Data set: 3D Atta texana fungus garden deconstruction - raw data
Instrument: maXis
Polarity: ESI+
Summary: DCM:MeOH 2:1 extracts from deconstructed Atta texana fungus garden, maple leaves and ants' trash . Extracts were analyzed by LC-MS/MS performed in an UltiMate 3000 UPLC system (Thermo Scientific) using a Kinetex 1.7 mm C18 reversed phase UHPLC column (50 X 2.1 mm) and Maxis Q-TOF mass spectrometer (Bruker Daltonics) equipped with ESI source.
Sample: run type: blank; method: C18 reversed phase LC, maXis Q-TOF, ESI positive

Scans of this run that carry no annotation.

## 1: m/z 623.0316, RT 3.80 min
269.936 (4), 287.947 (5), 289.943 (7), 290.925 (4), 291.940 (4), 329.959 (4), 331.953 (13), 351.959 (8), 353.956 (5), 373.964 (4), 393.970 (23), 395.966 (4), 413.976 (16), 415.973 (15), 455.987 (19), 457.981 (7), 475.993 (22), 477.989 (37), 478.985 (4), 540.006 (100), 541.008 (11), 558.015 (33), 559.018 (4), 623.031 (94)

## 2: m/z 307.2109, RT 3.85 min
99.047 (7), 119.052 (6), 121.013 (13), 122.021 (6), 137.014 (9), 143.087 (8), 147.079 (5), 153.004 (16), 155.020 (20), 156.025 (6), 160.133 (7), 164.121 (8), 165.090 (6), 169.037 (6), 171.013 (100), 172.017 (13), 172.992 (8), 173.011 (6), 185.137 (7), 189.024 (7), 190.146 (6), 190.986 (6), 193.128 (7), 199.071 (6), 203.116 (6), 216.059 (6), 221.095 (7), 224.114 (13), 237.011 (6), 237.140 (6), 239.113 (8), 240.063 (7), 255.095 (6), 269.005 (5), 275.116 (5), 305.118 (8)

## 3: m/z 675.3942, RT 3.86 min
97.059 (6), 111.080 (100), 112.084 (8), 115.079 (10), 125.059 (18), 126.064 (5), 129.092 (10), 135.100 (6), 143.069 (37), 173.135 (7), 209.105 (6), 215.138 (7), 222.140 (5), 227.168 (7), 235.133 (7), 245.172 (23), 253.147 (18), 255.167 (7), 259.156 (19), 260.160 (6), 263.063 (8), 271.154 (16), 277.168 (9), 279.137 (7), 285.133 (8), 294.182 (6), 331.188 (8), 349.204 (8), 351.034 (6), 361.183 (6), 405.175 (7), 405.242 (14), 406.255 (11), 429.177 (6), 488.222 (6), 527.284 (6)

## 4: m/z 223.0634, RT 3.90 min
117.061 (15), 125.091 (15), 131.085 (14), 135.084 (12), 137.097 (14), 149.021 (73), 153.984 (14), 161.008 (15), 165.059 (16), 165.105 (12), 166.019 (12), 166.083 (17), 168.984 (11), 169.035 (40), 171.034 (11), 176.103 (12), 177.054 (15), 186.998 (31), 189.045 (12), 189.083 (13), 190.021 (13), 191.001 (61), 192.000 (12), 192.997 (18), 197.091 (21), 198.999 (13), 201.049 (14), 205.130 (14), 206.092 (31), 207.030 (100), 207.104 (76), 209.009 (72), 210.010 (52), 211.004 (15), 211.054 (11), 214.979 (30)

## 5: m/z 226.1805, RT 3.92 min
107.083 (61), 113.111 (30), 121.100 (44), 125.038 (34), 128.064 (33), 135.083 (67), 150.062 (26), 155.023 (26), 161.091 (27), 171.035 (35), 180.174 (63), 184.201 (34), 189.047 (35), 190.997 (26), 199.094 (46), 208.033 (100), 208.090 (34), 209.009 (44), 210.010 (89), 210.035 (35), 211.007 (71)

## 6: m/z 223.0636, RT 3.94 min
103.057 (9), 108.091 (10), 121.031 (14), 133.100 (10), 135.046 (9), 149.025 (69), 153.046 (10), 155.023 (14), 156.991 (8), 157.063 (9), 161.105 (8), 162.003 (8), 168.060 (8), 169.034 (33), 170.040 (9), 170.976 (8), 171.007 (14), 178.052 (10), 180.135 (8), 187.000 (8), 189.021 (8), 189.046 (12), 191.001 (100), 191.997 (11), 193.000 (24), 196.974 (30), 197.975 (11), 206.098 (13), 207.032 (82), 208.029 (18), 209.012 (92), 210.014 (9), 211.009 (18), 212.064 (8), 214.991 (9), 219.059 (12)

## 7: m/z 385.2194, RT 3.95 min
95.017 (4), 100.045 (3), 109.108 (3), 111.030 (4), 121.063 (3), 123.083 (5), 128.061 (3), 133.066 (5), 149.090 (3), 175.076 (3), 176.061 (3), 183.064 (3), 191.106 (3), 195.061 (3), 197.078 (3), 202.109 (3), 207.064 (3), 209.071 (3), 223.095 (3), 233.145 (3), 240.108 (3), 241.003 (3), 243.191 (3), 251.117 (3), 259.169 (3), 282.255 (4), 287.139 (3), 294.076 (9), 301.017 (4), 309.063 (3), 345.245 (3), 352.326 (3), 369.119 (3), 378.148 (3), 383.189 (3), 385.220 (100)

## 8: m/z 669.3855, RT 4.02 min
115.072 (5), 128.036 (5), 141.125 (4), 143.071 (6), 157.045 (4), 163.119 (5), 178.098 (6), 181.018 (6), 181.080 (4), 181.116 (4), 187.111 (4), 197.077 (4), 209.080 (4), 239.125 (5), 248.026 (5), 271.159 (8), 285.009 (5), 308.208 (4), 354.987 (5), 355.080 (6), 356.989 (5), 367.205 (6), 378.175 (4), 383.262 (5), 389.094 (4), 395.228 (6), 397.308 (4), 425.084 (5), 482.366 (4), 503.286 (5), 622.037 (22), 666.371 (5), 667.311 (4), 667.351 (5), 667.394 (6), 669.381 (100)

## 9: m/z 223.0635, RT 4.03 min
105.068 (8), 119.078 (6), 122.069 (5), 132.955 (6), 134.033 (6), 145.100 (6), 147.094 (7), 149.024 (25), 155.014 (7), 161.096 (14), 162.104 (7), 163.119 (7), 167.029 (5), 169.033 (21), 171.023 (7), 180.162 (6), 186.991 (14), 187.148 (5), 191.000 (69), 191.999 (13), 193.006 (6), 194.974 (6), 196.078 (5), 196.975 (9), 197.018 (11), 198.991 (10), 204.112 (5), 207.032 (100), 207.099 (12), 208.033 (23), 208.109 (6), 209.012 (50), 210.006 (9), 211.012 (5), 213.006 (9), 223.065 (5)

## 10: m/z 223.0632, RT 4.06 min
107.092 (10), 117.072 (7), 119.000 (7), 121.028 (7), 133.008 (8), 135.043 (8), 142.081 (6), 149.025 (43), 151.022 (10), 153.026 (12), 155.018 (7), 156.998 (7), 162.100 (8), 169.034 (40), 170.036 (9), 174.959 (6), 175.082 (6), 176.138 (6), 176.987 (6), 179.070 (7), 186.994 (7), 189.017 (12), 191.002 (67), 191.999 (11), 192.982 (15), 196.974 (12), 197.015 (12), 205.042 (6), 207.034 (100), 207.113 (13), 208.038 (24), 209.014 (68), 210.016 (17), 213.002 (9), 217.002 (7), 221.115 (8)

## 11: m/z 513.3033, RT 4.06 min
103.033 (2), 109.069 (3), 121.100 (6), 127.110 (3), 131.978 (3), 134.108 (2), 139.113 (3), 157.066 (3), 163.115 (3), 165.091 (2), 166.160 (3), 171.111 (3), 172.054 (2), 186.028 (3), 199.104 (3), 227.083 (3), 231.152 (5), 232.164 (2), 251.126 (3), 253.135 (3), 268.097 (2), 275.039 (2), 281.116 (3), 283.158 (5), 297.204 (3), 308.134 (2), 331.023 (2), 351.031 (3), 366.121 (2), 398.195 (3), 401.215 (2), 427.259 (3), 437.194 (3), 455.028 (3), 462.988 (3), 513.304 (100)

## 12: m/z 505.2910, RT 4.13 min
99.076 (2), 107.045 (2), 111.080 (31), 112.087 (2), 115.077 (3), 121.063 (2), 125.058 (9), 125.099 (2), 129.052 (2), 135.081 (54), 136.085 (3), 140.995 (2), 143.087 (2), 145.104 (2), 151.075 (2), 154.096 (2), 171.070 (2), 191.105 (6), 205.124 (2), 209.117 (100), 209.169 (2), 210.120 (7), 211.126 (4), 217.007 (2), 223.101 (2), 231.160 (4), 251.224 (2), 261.004 (2), 265.137 (2), 277.142 (2), 385.129 (2), 407.041 (2), 415.238 (2), 444.191 (2), 489.298 (5), 503.284 (2)
